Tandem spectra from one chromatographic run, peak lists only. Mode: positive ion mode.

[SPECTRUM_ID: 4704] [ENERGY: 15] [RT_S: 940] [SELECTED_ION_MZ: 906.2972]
# Ion m/z,height
147.0596,1891
207.0277,2890
221.0809,5878
266.9971,2688
281.0497,5668
341.0202,8290
342.0199,2278
355.0722,9999
356.0739,2976
400.9900,1634
429.0955,8827
430.0964,3772
431.0931,1788
906.2968,5366
$$$$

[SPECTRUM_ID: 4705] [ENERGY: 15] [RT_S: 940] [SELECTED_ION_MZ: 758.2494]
# Ion m/z,height
147.0594,1711
207.0276,1422
221.0812,1878
281.0500,9999
282.0507,2265
283.0480,1518
326.9684,1499
341.0197,3034
343.0189,1048
355.0708,1726
415.0420,1463
429.0950,1581
504.1190,1232
758.2505,2286
$$$$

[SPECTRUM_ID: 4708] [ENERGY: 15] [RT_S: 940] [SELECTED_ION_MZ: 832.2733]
# Ion m/z,height
147.0596,1091
207.0282,999
221.0807,3894
266.9980,1957
281.0500,6244
282.0508,1907
283.0464,843
341.0203,1881
355.0729,9999
356.0729,2978
357.0709,1384
400.9883,848
429.0944,1014
832.2738,3266
$$$$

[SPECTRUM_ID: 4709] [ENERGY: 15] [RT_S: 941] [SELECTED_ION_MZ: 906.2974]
# Ion m/z,height
207.0276,3110
221.0806,6323
266.9973,2610
281.0495,6523
341.0197,9330
342.0191,2639
343.0189,2201
355.0721,9999
356.0731,3945
357.0693,1904
429.0951,9955
430.0951,4953
431.0935,2539
906.2967,6425
$$$$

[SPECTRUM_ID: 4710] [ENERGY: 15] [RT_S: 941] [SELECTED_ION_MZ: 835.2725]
# Ion m/z,height
147.0599,2839
221.0809,7680
223.0778,2986
266.9968,2905
267.9973,2439
281.0506,9818
282.0504,6020
283.0479,8036
341.0204,2302
355.0730,9999
356.0732,7226
357.0703,8046
358.0689,2551
835.2711,9843
$$$$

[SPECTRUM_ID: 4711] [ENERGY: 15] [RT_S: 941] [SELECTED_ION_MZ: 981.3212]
# Ion m/z,height
221.0812,6703
281.0497,9999
282.0499,3249
341.0201,5341
342.0223,2063
343.0173,1864
355.0716,5727
356.0740,2075
357.0699,2012
429.0959,4624
430.0939,2095
503.1178,2390
505.1180,1616
981.3213,4480
$$$$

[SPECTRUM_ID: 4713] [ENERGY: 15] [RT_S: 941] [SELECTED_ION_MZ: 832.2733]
# Ion m/z,height
73.0394,766
147.0593,1213
207.0278,1100
221.0807,3881
266.9984,2131
281.0503,5659
282.0506,1346
341.0200,2280
355.0727,9999
356.0728,2773
357.0697,1586
415.0426,994
429.0956,747
832.2720,3305
$$$$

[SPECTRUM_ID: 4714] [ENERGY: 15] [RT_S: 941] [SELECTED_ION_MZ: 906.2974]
# Ion m/z,height
207.0277,2074
221.0808,5380
266.9974,2773
281.0507,4890
282.0515,1739
341.0206,9013
342.0201,2614
355.0732,9999
356.0735,3254
357.0697,1466
429.0963,8280
430.0969,3017
431.0952,1726
906.2975,5248
$$$$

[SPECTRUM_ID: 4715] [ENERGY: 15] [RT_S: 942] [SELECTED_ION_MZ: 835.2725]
# Ion m/z,height
147.0595,3686
207.0300,2197
221.0813,5351
222.0821,2702
223.0781,2717
266.9987,3571
281.0501,7831
282.0517,5009
283.0487,5122
343.0182,2705
355.0722,9999
356.0728,8163
357.0704,9594
835.2723,7275
$$$$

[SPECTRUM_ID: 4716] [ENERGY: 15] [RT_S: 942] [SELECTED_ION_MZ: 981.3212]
# Ion m/z,height
147.0597,2114
207.0277,2014
221.0802,3408
281.0500,9999
282.0504,2384
341.0202,3828
342.0208,1719
355.0732,3918
356.0723,1586
429.0957,4624
430.0919,1560
430.1005,1507
503.1183,1855
981.3244,4765
$$$$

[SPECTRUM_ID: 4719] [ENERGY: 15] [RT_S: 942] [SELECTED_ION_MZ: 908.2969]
# Ion m/z,height
207.0281,3850
221.0803,6274
281.0510,5576
282.0496,2776
341.0193,8022
342.0190,5073
343.0179,4411
355.0719,8168
356.0737,5268
357.0717,4897
429.0952,6240
430.0962,5815
431.0921,5712
908.2959,9999
$$$$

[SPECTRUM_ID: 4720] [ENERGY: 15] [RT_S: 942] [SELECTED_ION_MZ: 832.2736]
# Ion m/z,height
73.0396,914
147.0594,1533
207.0286,839
221.0808,3403
266.9975,2593
281.0502,5800
282.0506,1255
326.9673,1100
341.0202,2319
355.0730,9999
356.0740,3288
357.0714,1634
415.0437,1174
832.2727,2807
$$$$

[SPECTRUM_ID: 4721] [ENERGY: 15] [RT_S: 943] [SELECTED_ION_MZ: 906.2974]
# Ion m/z,height
147.0595,1722
207.0281,2617
221.0810,6567
266.9974,2428
281.0500,6269
341.0200,9125
342.0199,2729
355.0732,9999
356.0725,2883
357.0704,1774
429.0957,9179
430.0963,2995
431.0934,1859
906.2955,5854
$$$$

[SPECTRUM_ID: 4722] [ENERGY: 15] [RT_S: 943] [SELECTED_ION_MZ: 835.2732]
# Ion m/z,height
147.0588,2768
221.0802,7275
266.9979,2778
268.9957,2517
281.0498,8510
282.0498,6489
283.0478,8642
341.0185,3628
343.0196,2798
355.0719,8525
356.0744,8725
357.0698,9999
358.0733,3081
835.2734,8061
$$$$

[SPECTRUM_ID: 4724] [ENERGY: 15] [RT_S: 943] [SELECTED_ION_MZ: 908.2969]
# Ion m/z,height
207.0280,2688
221.0804,5737
281.0500,5234
282.0510,2739
341.0197,7192
342.0203,3598
343.0181,2729
355.0721,7792
356.0737,4799
357.0709,3891
429.0956,6342
430.0956,4733
431.0954,4223
908.2966,9999
$$$$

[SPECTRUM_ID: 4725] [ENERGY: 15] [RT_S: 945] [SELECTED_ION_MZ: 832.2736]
# Ion m/z,height
147.0597,1221
207.0285,1680
221.0813,4326
222.0825,1013
266.9973,3112
281.0505,7250
282.0518,1922
341.0202,1953
355.0731,9999
356.0744,3415
357.0698,1388
400.9897,1061
415.0422,1213
832.2724,4060
$$$$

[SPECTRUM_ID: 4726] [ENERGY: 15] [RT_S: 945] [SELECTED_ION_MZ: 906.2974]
# Ion m/z,height
147.0590,1893
207.0289,2903
221.0811,5527
266.9978,2805
281.0505,5590
341.0204,9599
342.0211,2910
355.0733,9999
356.0732,3838
357.0696,1831
429.0957,9296
430.0981,4177
431.0961,1920
906.2975,6137
$$$$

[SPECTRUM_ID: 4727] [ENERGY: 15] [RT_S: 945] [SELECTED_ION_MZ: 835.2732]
# Ion m/z,height
147.0595,2483
221.0781,2272
221.0835,2778
268.9947,3042
281.0502,6137
282.0507,3193
283.0492,4748
341.0188,2600
342.0212,2189
355.0729,8559
356.0739,6562
357.0703,9999
358.0730,2367
835.2705,6703
$$$$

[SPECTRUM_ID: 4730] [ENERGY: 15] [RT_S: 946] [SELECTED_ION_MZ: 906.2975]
# Ion m/z,height
147.0600,1957
207.0283,2976
221.0809,5629
266.9985,2485
281.0507,5981
341.0206,7973
342.0203,2920
343.0187,1634
355.0734,9999
356.0730,3537
429.0959,9477
430.0958,3540
431.0931,1876
906.2990,5644
$$$$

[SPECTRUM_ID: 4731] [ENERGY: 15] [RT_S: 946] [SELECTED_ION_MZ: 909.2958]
# Ion m/z,height
207.0281,4338
221.0814,6225
281.0493,5651
283.0495,4464
341.0197,6181
342.0202,4721
343.0174,6532
355.0722,7404
356.0732,6401
357.0704,8432
429.0960,6034
430.0963,5937
431.0943,9034
909.2941,9999
$$$$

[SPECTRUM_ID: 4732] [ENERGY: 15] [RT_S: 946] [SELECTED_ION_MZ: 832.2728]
# Ion m/z,height
73.0397,864
147.0593,1102
207.0281,1621
221.0807,3139
266.9983,1931
281.0500,5668
282.0508,2123
341.0194,2258
355.0730,9999
356.0738,4150
357.0715,1952
415.0423,1197
429.0947,1053
832.2755,3244
$$$$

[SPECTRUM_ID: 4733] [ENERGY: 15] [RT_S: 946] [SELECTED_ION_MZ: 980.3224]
# Ion m/z,height
147.0597,1692
207.0281,2273
221.0808,5380
281.0503,9999
282.0485,1661
341.0201,4790
342.0206,1634
355.0728,4311
356.0744,1839
415.0431,1789
429.0955,5131
430.0964,1666
503.1194,1849
980.3223,5024
$$$$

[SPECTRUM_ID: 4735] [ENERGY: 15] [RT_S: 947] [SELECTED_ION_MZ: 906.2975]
# Ion m/z,height
147.0597,2058
207.0282,3466
221.0809,5698
266.9972,3322
281.0503,6298
341.0204,8578
342.0205,2361
355.0727,9999
356.0736,3801
357.0692,1682
429.0959,9018
430.0956,4448
431.0942,2049
906.2980,5532
$$$$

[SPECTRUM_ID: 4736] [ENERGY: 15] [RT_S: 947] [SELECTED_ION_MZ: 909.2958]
# Ion m/z,height
207.0286,3762
221.0811,5965
281.0500,5903
282.0503,3633
341.0206,8438
342.0205,4799
343.0180,6172
355.0726,7093
356.0740,5074
357.0718,7457
429.0945,5669
430.0974,5908
431.0944,7697
909.2972,9999
$$$$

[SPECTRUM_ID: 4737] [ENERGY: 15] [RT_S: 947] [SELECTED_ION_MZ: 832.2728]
# Ion m/z,height
147.0594,1097
207.0286,1842
221.0803,3689
266.9975,2522
281.0501,7319
282.0495,1349
283.0495,882
326.9688,897
341.0210,1706
355.0730,9999
356.0743,3349
357.0717,2392
415.0428,1224
832.2723,3950
$$$$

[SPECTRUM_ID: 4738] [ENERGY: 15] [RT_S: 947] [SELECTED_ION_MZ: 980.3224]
# Ion m/z,height
147.0599,1637
207.0285,1855
221.0808,4235
281.0504,9999
282.0511,1831
341.0201,4743
342.0208,1377
355.0725,4646
356.0718,1337
415.0429,1651
429.0962,4882
430.0972,1448
503.1187,2136
980.3224,4423
$$$$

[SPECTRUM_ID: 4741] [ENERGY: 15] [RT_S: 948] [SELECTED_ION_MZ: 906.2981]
# Ion m/z,height
147.0600,1888
207.0284,3232
221.0812,5707
266.9975,2612
281.0507,6352
282.0518,1849
341.0207,8427
342.0204,2712
355.0737,9999
356.0744,3562
429.0961,8783
430.0980,3493
431.0951,1933
906.2986,7280
$$$$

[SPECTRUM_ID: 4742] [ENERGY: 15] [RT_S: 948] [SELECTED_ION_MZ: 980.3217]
# Ion m/z,height
147.0599,1684
207.0287,2815
221.0808,5200
281.0510,9999
282.0511,2159
341.0196,5410
342.0206,1846
355.0726,5410
356.0724,1742
415.0433,1566
429.0966,4909
430.0966,2727
503.1192,2106
980.3233,4924
$$$$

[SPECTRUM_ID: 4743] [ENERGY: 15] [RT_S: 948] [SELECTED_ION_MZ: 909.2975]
# Ion m/z,height
207.0283,3210
221.0812,6152
222.0820,2993
281.0505,5346
341.0207,6406
342.0220,4577
343.0181,6801
355.0724,6430
356.0732,4550
357.0715,6684
429.0950,4868
430.0981,5854
431.0940,7245
909.2952,9999
$$$$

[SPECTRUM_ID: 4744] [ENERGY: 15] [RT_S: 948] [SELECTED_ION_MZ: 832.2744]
# Ion m/z,height
147.0596,1335
207.0282,1484
221.0807,3545
266.9977,2491
267.9994,916
281.0503,4792
282.0502,1421
341.0204,2566
355.0740,9999
356.0729,2514
357.0741,1410
400.9895,879
415.0432,1105
832.2715,3459
$$$$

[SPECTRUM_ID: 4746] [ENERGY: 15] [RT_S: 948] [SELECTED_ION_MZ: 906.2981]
# Ion m/z,height
147.0592,1887
207.0285,3164
221.0812,6523
266.9973,2419
281.0503,6269
341.0203,7846
342.0205,2463
355.0726,9999
356.0726,2878
357.0713,1964
429.0953,9345
430.0967,4038
431.0947,1965
906.2971,5566
$$$$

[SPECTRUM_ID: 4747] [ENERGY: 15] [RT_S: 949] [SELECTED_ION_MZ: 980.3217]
# Ion m/z,height
147.0595,1623
207.0282,2182
221.0812,4558
266.9985,1350
281.0503,9999
282.0518,2364
341.0204,6108
355.0722,5410
415.0426,1439
429.0959,4890
430.0961,2107
503.1200,2512
504.1201,1450
980.3226,5517
$$$$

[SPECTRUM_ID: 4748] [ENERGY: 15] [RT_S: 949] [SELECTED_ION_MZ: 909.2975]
# Ion m/z,height
207.0286,3288
221.0807,6718
222.0821,3171
281.0499,6440
341.0190,5434
342.0192,2973
343.0172,4299
355.0724,6074
356.0741,4414
357.0699,6240
429.0941,6147
430.0957,6415
431.0936,6249
909.2970,9999
$$$$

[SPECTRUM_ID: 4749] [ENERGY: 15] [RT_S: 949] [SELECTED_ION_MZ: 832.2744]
# Ion m/z,height
207.0283,1455
221.0817,4250
222.0831,865
266.9983,2802
281.0508,4670
282.0516,1380
326.9675,1006
341.0201,2275
355.0738,9999
356.0697,1170
356.0760,2016
357.0706,1423
400.9897,772
832.2764,3034
$$$$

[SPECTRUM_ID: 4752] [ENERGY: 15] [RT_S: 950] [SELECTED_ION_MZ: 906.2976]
# Ion m/z,height
207.0284,2890
221.0809,6279
266.9976,2359
281.0500,6620
341.0205,8031
342.0202,2459
343.0182,1664
355.0726,9999
356.0740,3047
357.0715,1675
429.0950,8539
430.0968,3225
431.0948,2041
906.2977,6445
$$$$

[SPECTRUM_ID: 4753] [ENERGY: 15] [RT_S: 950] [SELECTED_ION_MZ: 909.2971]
# Ion m/z,height
221.0802,6225
222.0814,3340
281.0508,6454
282.0522,3176
341.0207,8861
342.0210,3974
343.0175,4421
355.0736,7035
356.0738,5922
357.0723,5551
429.0966,5966
430.0966,5761
431.0937,6528
909.2972,9999
$$$$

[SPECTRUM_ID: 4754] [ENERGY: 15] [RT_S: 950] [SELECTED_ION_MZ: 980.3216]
# Ion m/z,height
147.0602,1517
207.0288,2158
221.0816,4763
281.0504,9999
282.0506,2047
341.0194,5292
342.0204,1445
355.0735,5703
356.0728,1501
415.0439,1394
429.0958,4455
430.0959,1897
503.1182,2245
980.3204,5898
$$$$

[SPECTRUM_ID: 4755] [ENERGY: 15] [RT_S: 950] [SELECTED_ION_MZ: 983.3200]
# Ion m/z,height
207.0276,2829
221.0810,4748
281.0510,8998
282.0507,5522
283.0478,5986
341.0207,4914
342.0220,3125
343.0175,3222
355.0742,4899
356.0744,2507
357.0725,3681
429.0961,2761
431.0943,4343
983.3204,9999
$$$$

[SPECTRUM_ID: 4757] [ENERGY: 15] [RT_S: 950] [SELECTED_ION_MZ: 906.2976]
# Ion m/z,height
147.0594,1793
207.0283,3091
221.0811,5258
266.9975,2844
281.0501,6430
341.0211,8222
342.0213,2519
355.0728,9999
356.0728,2827
357.0702,1544
429.0956,8559
430.0965,3134
431.0933,1653
906.2977,6674
$$$$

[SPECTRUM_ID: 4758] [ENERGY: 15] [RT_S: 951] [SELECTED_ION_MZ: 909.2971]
# Ion m/z,height
147.0598,2673
207.0287,3073
221.0817,5790
222.0805,2362
341.0193,5776
342.0197,3459
343.0181,5546
355.0723,5771
356.0735,4597
357.0709,5746
429.0961,4880
430.0946,4668
431.0929,6157
909.2945,9999
$$$$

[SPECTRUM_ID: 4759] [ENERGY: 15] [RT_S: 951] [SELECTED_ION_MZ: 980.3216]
# Ion m/z,height
147.0596,1853
207.0282,2544
221.0810,5576
281.0503,9999
282.0504,1782
341.0203,5761
342.0215,1922
355.0732,5566
356.0739,1765
415.0428,1999
429.0970,4421
430.0964,2069
503.1177,2479
980.3234,4572
$$$$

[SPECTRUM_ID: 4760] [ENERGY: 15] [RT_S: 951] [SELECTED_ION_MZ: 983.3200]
# Ion m/z,height
207.0280,3650
221.0808,4619
222.0814,2656
281.0504,9657
282.0500,5229
283.0478,5878
341.0204,5273
342.0210,3271
355.0731,6298
357.0711,3017
429.0958,3567
430.0967,3171
431.0934,5239
983.3203,9999
$$$$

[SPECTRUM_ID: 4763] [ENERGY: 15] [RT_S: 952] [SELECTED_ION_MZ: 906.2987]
# Ion m/z,height
147.0596,1844
207.0286,2494
221.0804,5302
266.9972,2389
281.0503,5810
341.0203,7958
342.0203,2534
355.0724,9999
356.0729,3552
357.0706,1897
429.0955,8778
430.0955,3427
431.0934,1859
906.2951,4648
$$$$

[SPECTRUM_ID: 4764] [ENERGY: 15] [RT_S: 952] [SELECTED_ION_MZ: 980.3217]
# Ion m/z,height
147.0599,1534
207.0278,2302
221.0813,4336
281.0504,9999
282.0511,2102
341.0201,5605
342.0204,1551
355.0721,5600
356.0737,1905
415.0436,1748
429.0957,4765
430.0964,1837
503.1202,2414
980.3195,4812
$$$$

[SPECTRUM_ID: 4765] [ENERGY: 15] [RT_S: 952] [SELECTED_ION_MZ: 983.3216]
# Ion m/z,height
207.0282,2563
221.0807,5600
281.0505,8930
282.0511,4047
283.0482,3740
341.0196,3947
342.0214,2495
343.0173,3142
355.0737,4875
356.0723,2961
357.0729,4660
429.0952,3274
431.0935,3127
983.3208,9999
$$$$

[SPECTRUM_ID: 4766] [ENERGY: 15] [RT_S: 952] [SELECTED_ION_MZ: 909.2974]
# Ion m/z,height
221.0806,6240
281.0505,4865
283.0543,2851
341.0201,7192
342.0202,4226
343.0170,4284
355.0724,8202
356.0734,5322
357.0712,7197
429.0957,5092
430.0977,5937
431.0954,5810
432.0950,2834
909.2971,9999
$$$$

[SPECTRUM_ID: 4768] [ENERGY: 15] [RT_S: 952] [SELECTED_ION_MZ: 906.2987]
# Ion m/z,height
147.0601,1700
207.0287,3203
221.0811,6767
266.9979,2954
281.0501,6889
341.0204,8837
342.0213,2614
355.0732,9208
356.0749,3283
357.0714,1806
429.0953,9999
430.0964,3755
431.0947,2481
906.2969,6074
$$$$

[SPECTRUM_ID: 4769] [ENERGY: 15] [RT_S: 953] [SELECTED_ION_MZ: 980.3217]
# Ion m/z,height
147.0600,1474
207.0284,2306
221.0810,4814
281.0500,9999
282.0509,2192
341.0201,6127
342.0204,1804
355.0723,5356
356.0731,2025
415.0418,1394
429.0956,4743
430.0965,1899
503.1187,2157
980.3242,5346
$$$$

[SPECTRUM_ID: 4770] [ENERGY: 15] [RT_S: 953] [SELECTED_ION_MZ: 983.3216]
# Ion m/z,height
207.0279,2649
221.0807,4763
222.0830,3488
281.0502,9999
282.0504,4812
283.0478,4565
341.0205,4851
342.0197,2600
343.0188,3086
355.0720,4475
429.0953,2998
430.0936,3398
431.0925,3401
983.3214,9740
$$$$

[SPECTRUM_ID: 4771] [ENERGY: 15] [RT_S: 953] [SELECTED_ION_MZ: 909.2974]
# Ion m/z,height
207.0279,4455
221.0814,5551
281.0503,5449
341.0208,5214
342.0220,5825
343.0192,6498
355.0732,7436
356.0736,5829
357.0700,7323
429.0958,5854
430.0967,5620
431.0948,7406
432.0971,3796
909.2963,9999
$$$$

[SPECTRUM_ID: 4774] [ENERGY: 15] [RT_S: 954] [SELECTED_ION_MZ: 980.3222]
# Ion m/z,height
147.0601,1528
207.0285,2531
221.0812,5165
281.0504,9999
282.0512,2505
341.0203,6347
342.0211,1351
355.0734,6030
356.0739,1837
415.0433,2062
429.0958,5717
430.0955,1985
503.1178,2193
980.3221,5219
$$$$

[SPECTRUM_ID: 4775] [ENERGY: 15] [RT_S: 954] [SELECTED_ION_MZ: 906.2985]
# Ion m/z,height
147.0592,1756
207.0283,2549
221.0814,5683
266.9982,2215
281.0503,6108
341.0205,8754
342.0211,2602
343.0169,1601
355.0736,9999
356.0735,3139
429.0961,8158
430.0969,2793
431.0926,1766
906.2967,5698
$$$$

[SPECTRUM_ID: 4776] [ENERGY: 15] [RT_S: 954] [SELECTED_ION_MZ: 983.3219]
# Ion m/z,height
147.0596,3066
221.0805,5961
281.0501,9076
282.0501,4233
283.0479,4577
341.0207,4487
343.0176,3252
355.0729,6215
356.0732,4502
357.0723,3449
429.0965,3886
430.0967,3437
431.0934,3598
983.3205,9999
$$$$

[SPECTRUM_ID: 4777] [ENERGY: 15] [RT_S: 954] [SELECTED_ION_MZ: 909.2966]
# Ion m/z,height
221.0814,5400
266.9971,3471
281.0518,4677
282.0519,4372
283.0475,3464
341.0205,6371
343.0185,4035
355.0732,6318
356.0750,4716
357.0717,6367
429.0956,5375
430.0991,3720
431.0938,6752
909.3018,9999
$$$$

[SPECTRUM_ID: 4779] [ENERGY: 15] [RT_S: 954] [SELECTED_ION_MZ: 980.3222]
# Ion m/z,height
147.0597,1507
207.0287,2629
221.0815,5532
281.0502,9999
282.0509,2556
341.0199,6874
342.0198,2186
355.0727,5751
356.0743,1767
415.0425,1618
429.0963,5483
430.0968,2312
503.1189,2954
980.3218,5366
$$$$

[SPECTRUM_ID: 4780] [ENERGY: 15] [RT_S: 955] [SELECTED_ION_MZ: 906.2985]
# Ion m/z,height
147.0605,1809
207.0293,3198
221.0811,5878
266.9986,2824
281.0509,6020
282.0511,1665
341.0203,9418
342.0217,3059
355.0731,9999
356.0737,3300
357.0721,1528
429.0952,8212
430.0958,3354
906.2966,6684
$$$$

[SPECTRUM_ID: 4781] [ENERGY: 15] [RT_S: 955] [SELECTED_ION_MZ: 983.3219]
# Ion m/z,height
207.0287,2663
221.0808,5429
281.0508,9999
282.0505,5473
283.0489,4289
341.0194,3952
342.0205,3244
343.0181,4250
355.0736,5200
356.0745,3325
357.0709,4357
429.0955,2646
430.0970,3625
983.3191,9355
$$$$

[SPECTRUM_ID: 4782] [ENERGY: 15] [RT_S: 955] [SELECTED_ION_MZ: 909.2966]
# Ion m/z,height
147.0589,3237
207.0291,2954
281.0509,3340
283.0501,2607
341.0197,8295
342.0221,3376
343.0193,6284
355.0740,5102
356.0739,3845
357.0710,5829
429.0953,4089
430.0955,4589
431.0928,6572
909.2979,9999
$$$$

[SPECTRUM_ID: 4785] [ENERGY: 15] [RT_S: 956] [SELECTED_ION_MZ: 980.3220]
# Ion m/z,height
147.0595,1612
207.0287,2524
221.0814,5371
281.0503,9999
282.0518,2375
341.0203,6425
342.0204,1979
355.0724,6044
356.0738,2029
415.0427,1681
429.0954,5361
430.0956,2158
503.1190,2666
980.3209,5649
$$$$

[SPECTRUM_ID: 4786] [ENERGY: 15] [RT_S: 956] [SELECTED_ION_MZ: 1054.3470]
# Ion m/z,height
147.0605,1806
207.0284,3130
221.0808,6713
266.9986,1694
281.0509,9403
282.0477,1592
341.0207,4438
355.0729,9999
356.0731,3877
357.0728,1711
415.0441,1446
429.0966,4292
503.1185,1919
1054.3477,6025
$$$$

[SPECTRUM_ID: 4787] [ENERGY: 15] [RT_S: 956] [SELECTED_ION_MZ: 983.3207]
# Ion m/z,height
207.0288,3012
221.0816,6518
281.0501,9999
282.0504,3662
283.0486,5000
341.0214,5205
342.0201,3330
343.0185,4135
355.0728,6362
356.0739,3547
429.0963,3623
430.0954,2846
431.0945,5346
983.3205,9350
$$$$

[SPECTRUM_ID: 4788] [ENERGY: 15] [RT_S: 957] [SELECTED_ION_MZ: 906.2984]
# Ion m/z,height
147.0593,2019
207.0279,3252
221.0805,5844
266.9980,2780
281.0513,6391
282.0510,1659
341.0201,9355
342.0208,2605
355.0728,9999
356.0721,3530
357.0714,1697
429.0956,9003
430.0968,3310
906.2988,6191
$$$$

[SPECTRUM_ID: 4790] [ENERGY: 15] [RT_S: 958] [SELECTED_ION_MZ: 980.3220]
# Ion m/z,height
147.0596,1468
207.0286,2842
221.0813,5507
266.9979,1706
281.0502,9999
282.0513,2324
341.0206,6210
342.0207,1961
355.0730,6298
356.0729,1866
429.0954,5297
430.0957,2394
503.1190,2531
980.3205,5976
$$$$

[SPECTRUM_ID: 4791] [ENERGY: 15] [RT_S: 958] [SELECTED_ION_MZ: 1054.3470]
# Ion m/z,height
147.0603,1237
207.0282,2086
221.0817,5151
281.0501,8051
282.0511,1822
341.0199,3156
342.0215,1276
355.0727,9999
356.0739,3613
357.0709,2373
415.0416,1505
429.0960,3056
503.1191,1921
1054.3453,5239
$$$$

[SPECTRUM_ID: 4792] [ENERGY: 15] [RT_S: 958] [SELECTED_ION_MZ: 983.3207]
# Ion m/z,height
221.0813,5219
281.0505,8070
282.0518,4333
283.0485,4074
341.0198,5410
342.0192,3066
343.0186,3071
355.0724,4660
356.0742,3098
357.0698,3032
429.0967,3750
430.0956,2715
431.0943,3300
983.3195,9999
$$$$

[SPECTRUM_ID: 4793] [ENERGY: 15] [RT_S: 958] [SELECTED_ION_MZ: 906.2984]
# Ion m/z,height
147.0589,1748
207.0278,3125
221.0803,5034
266.9978,2824
281.0500,6005
341.0201,7704
342.0202,2514
355.0734,9999
356.0746,2915
357.0714,1800
429.0952,8774
430.0969,3906
431.0957,1658
906.2979,6684
$$$$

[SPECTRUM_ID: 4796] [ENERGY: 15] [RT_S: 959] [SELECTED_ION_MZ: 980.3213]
# Ion m/z,height
147.0600,1553
207.0279,2097
221.0808,4694
281.0504,9999
282.0502,2102
341.0200,5600
342.0201,1357
355.0731,5810
356.0730,1518
415.0430,1566
429.0971,4655
430.0969,1839
503.1189,2054
980.3216,4353
$$$$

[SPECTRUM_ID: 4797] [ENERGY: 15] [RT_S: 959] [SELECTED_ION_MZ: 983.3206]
# Ion m/z,height
207.0280,3186
221.0802,4802
281.0496,8920
282.0513,4521
283.0495,4067
341.0195,4336
342.0217,3435
343.0169,2430
355.0725,4502
356.0735,2656
357.0709,2627
429.0955,2890
431.0940,4108
983.3212,9999
$$$$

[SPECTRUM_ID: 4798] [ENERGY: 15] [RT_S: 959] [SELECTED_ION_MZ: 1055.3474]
# Ion m/z,height
147.0597,1232
207.0286,1688
221.0806,5283
266.9979,1461
281.0509,7695
282.0501,1932
341.0194,3374
355.0726,9999
356.0730,3457
357.0713,1306
429.0968,2756
430.0967,1387
503.1184,1525
1055.3472,5273
$$$$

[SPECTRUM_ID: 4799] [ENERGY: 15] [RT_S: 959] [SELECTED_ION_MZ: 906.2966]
# Ion m/z,height
147.0591,1933
207.0282,2817
221.0814,4938
266.9972,1963
281.0506,6010
341.0204,7602
342.0198,1683
343.0176,1583
355.0730,9999
356.0742,2441
429.0959,7890
430.0951,2624
431.0930,1575
906.2957,5473
$$$$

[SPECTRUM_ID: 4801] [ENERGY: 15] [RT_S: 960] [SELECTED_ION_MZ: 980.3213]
# Ion m/z,height
147.0593,1722
207.0285,2241
221.0814,5239
266.9981,1472
281.0501,9999
282.0507,2272
341.0201,6064
355.0726,5937
356.0739,1719
415.0419,1584
429.0949,5073
430.0960,1893
503.1192,2365
980.3216,5610
$$$$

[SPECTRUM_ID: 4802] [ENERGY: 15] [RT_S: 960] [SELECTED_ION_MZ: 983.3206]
# Ion m/z,height
221.0814,6716
222.0814,2616
281.0505,9683
282.0508,3521
283.0482,4130
341.0199,5739
342.0206,3230
343.0179,3483
355.0721,5253
356.0735,2674
357.0758,2481
429.0952,3854
431.0926,3634
983.3210,9999
$$$$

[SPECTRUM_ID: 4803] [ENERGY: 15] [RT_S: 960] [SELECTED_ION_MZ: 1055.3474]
# Ion m/z,height
147.0591,1514
207.0283,2571
221.0808,4709
266.9982,1942
281.0500,6284
282.0508,2053
341.0208,2722
342.0234,1482
355.0731,9999
356.0735,3798
357.0708,2405
429.0954,2802
503.1180,1553
1055.3483,5800
$$$$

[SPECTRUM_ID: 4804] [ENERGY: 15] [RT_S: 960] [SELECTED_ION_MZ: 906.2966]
# Ion m/z,height
207.0288,4260
221.0804,6645
266.9976,3562
281.0505,8080
282.0522,1997
341.0201,8339
342.0211,1937
343.0190,2656
355.0728,9994
356.0746,3464
429.0974,9999
430.0955,4802
431.0955,2820
906.2957,6630
$$$$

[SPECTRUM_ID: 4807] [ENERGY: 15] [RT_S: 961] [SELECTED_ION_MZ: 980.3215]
# Ion m/z,height
207.0282,2362
221.0810,4558
281.0498,9999
282.0510,2224
341.0198,6327
342.0199,1606
355.0725,5908
356.0732,1761
415.0426,1639
429.0961,4958
430.0951,2229
503.1189,2145
504.1183,1800
980.3226,5014
$$$$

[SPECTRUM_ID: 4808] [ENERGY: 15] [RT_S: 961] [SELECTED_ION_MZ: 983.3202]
# Ion m/z,height
207.0288,2475
221.0816,5795
281.0501,8676
282.0508,5458
283.0481,4148
341.0208,4841
343.0172,2585
355.0724,4130
356.0729,2448
357.0708,3928
429.0934,2932
430.0957,2505
431.0939,2671
983.3207,9999
$$$$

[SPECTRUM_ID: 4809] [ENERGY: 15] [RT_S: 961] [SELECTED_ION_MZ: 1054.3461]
# Ion m/z,height
147.0597,1529
207.0286,2406
221.0804,4956
266.9977,1423
281.0501,7367
282.0518,1678
341.0204,3796
355.0725,9999
356.0728,3047
415.0425,1428
429.0956,3264
430.0962,1434
503.1212,1743
1054.3452,4621
$$$$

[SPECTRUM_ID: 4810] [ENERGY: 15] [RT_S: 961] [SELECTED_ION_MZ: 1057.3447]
# Ion m/z,height
147.0592,2115
207.0291,2556
221.0815,6523
222.0818,2361
281.0505,8944
282.0502,3537
283.0477,4223
341.0197,4238
343.0164,2433
355.0733,9999
356.0734,4897
357.0710,5190
431.0944,2807
1057.3408,9169
$$$$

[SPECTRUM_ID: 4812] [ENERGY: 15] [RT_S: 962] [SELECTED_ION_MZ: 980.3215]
# Ion m/z,height
147.0600,1507
207.0284,2937
221.0806,4377
281.0503,9999
282.0510,2425
341.0201,6230
342.0216,1975
355.0723,5346
415.0422,1496
429.0957,5146
430.0963,2329
431.0945,1402
503.1194,2293
980.3205,5107
$$$$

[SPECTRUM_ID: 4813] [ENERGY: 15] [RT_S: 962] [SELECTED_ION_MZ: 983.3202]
# Ion m/z,height
207.0288,3715
221.0803,4977
281.0504,9812
282.0519,3845
283.0490,3973
341.0203,4835
342.0200,2738
343.0184,3468
355.0723,4707
356.0742,4225
357.0682,2524
431.0927,4492
505.1164,2545
983.3204,9999
$$$$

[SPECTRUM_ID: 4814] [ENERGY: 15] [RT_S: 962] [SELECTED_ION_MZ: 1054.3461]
# Ion m/z,height
147.0600,1159
207.0279,2036
221.0813,4719
266.9974,1246
281.0497,7319
282.0511,1904
341.0194,3393
342.0205,1140
355.0728,9999
356.0735,2702
357.0697,1582
415.0427,1278
429.0954,3073
1054.3463,4187
$$$$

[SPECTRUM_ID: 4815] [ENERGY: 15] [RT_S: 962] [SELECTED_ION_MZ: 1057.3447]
# Ion m/z,height
221.0807,6098
222.0821,3091
281.0498,7753
282.0507,3737
283.0463,2023
341.0215,4138
342.0224,2394
355.0724,7265
356.0737,4494
357.0697,5175
429.0942,2624
430.0968,1966
431.0925,2442
1057.3414,9999
$$$$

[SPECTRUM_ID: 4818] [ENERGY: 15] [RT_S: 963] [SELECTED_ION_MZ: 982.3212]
# Ion m/z,height
221.0812,4838
281.0502,9999
282.0509,4135
283.0475,3283
341.0195,5170
342.0201,2085
343.0171,2158
355.0731,5375
356.0726,2707
357.0706,2463
429.0948,3557
430.0970,2988
431.0942,2110
982.3212,8095
$$$$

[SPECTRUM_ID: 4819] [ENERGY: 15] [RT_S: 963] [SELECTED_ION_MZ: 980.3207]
# Ion m/z,height
147.0595,1543
207.0284,2978
221.0809,5000
281.0503,9999
282.0513,2390
341.0208,6039
355.0736,5956
356.0740,1761
415.0423,1837
429.0953,5522
430.0950,2095
503.1176,2425
504.1191,1443
980.3210,5615
$$$$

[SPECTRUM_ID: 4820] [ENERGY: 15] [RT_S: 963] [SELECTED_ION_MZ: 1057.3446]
# Ion m/z,height
207.0279,2607
221.0808,5849
222.0814,2231
223.0780,2737
281.0499,7690
282.0498,2885
283.0468,2438
341.0202,3845
355.0724,6987
356.0743,5439
357.0698,6943
429.0963,3601
431.0918,2088
1057.3440,9999
$$$$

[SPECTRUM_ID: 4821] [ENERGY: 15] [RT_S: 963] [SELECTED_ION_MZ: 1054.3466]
# Ion m/z,height
147.0598,1481
207.0278,2190
221.0805,4577
266.9973,1520
281.0504,8012
282.0504,1871
341.0192,3896
355.0723,9999
356.0736,2712
415.0417,1207
429.0949,3728
430.0945,1627
503.1185,1876
1054.3451,4665
$$$$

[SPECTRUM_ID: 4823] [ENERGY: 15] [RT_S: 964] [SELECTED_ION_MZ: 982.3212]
# Ion m/z,height
207.0283,3315
221.0808,4309
281.0502,9999
282.0508,4155
283.0471,2815
341.0198,5624
342.0195,2651
355.0730,5527
356.0741,3091
357.0715,2656
429.0967,3244
430.0970,2614
431.0954,2754
982.3201,9301
$$$$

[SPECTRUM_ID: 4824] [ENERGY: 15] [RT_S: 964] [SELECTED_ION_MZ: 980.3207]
# Ion m/z,height
147.0596,1819
207.0279,2795
221.0813,4506
281.0502,9999
282.0508,2639
341.0197,6152
342.0206,1710
355.0726,5185
356.0727,1567
415.0428,1728
429.0952,4414
430.0960,2179
503.1187,2442
980.3216,5400
$$$$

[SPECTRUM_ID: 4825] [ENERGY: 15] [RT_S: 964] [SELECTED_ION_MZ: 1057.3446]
# Ion m/z,height
207.0279,2881
221.0805,6508
222.0820,2822
281.0504,8398
282.0477,2462
283.0483,3674
341.0190,2568
342.0182,2588
343.0190,2464
355.0728,9999
356.0738,6430
357.0712,7265
431.0942,2614
1057.3463,9994
$$$$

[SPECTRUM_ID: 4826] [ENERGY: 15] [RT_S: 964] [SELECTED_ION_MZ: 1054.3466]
# Ion m/z,height
147.0597,1196
207.0286,2408
221.0809,5605
266.9976,1640
281.0504,6977
282.0506,1676
341.0201,4248
342.0208,1313
355.0730,9999
356.0738,3332
415.0428,1560
429.0953,3296
503.1200,1579
1054.3456,4775
$$$$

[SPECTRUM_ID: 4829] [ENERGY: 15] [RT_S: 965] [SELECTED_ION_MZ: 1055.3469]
# Ion m/z,height
207.0281,2478
221.0807,5214
266.9981,1449
281.0497,9545
282.0508,3127
283.0479,1277
341.0204,3894
355.0726,9999
356.0739,4331
357.0711,2512
429.0960,2903
430.0950,1568
503.1185,1271
1055.3452,5786
$$$$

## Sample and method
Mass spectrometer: Waters SYNAPT G2-S
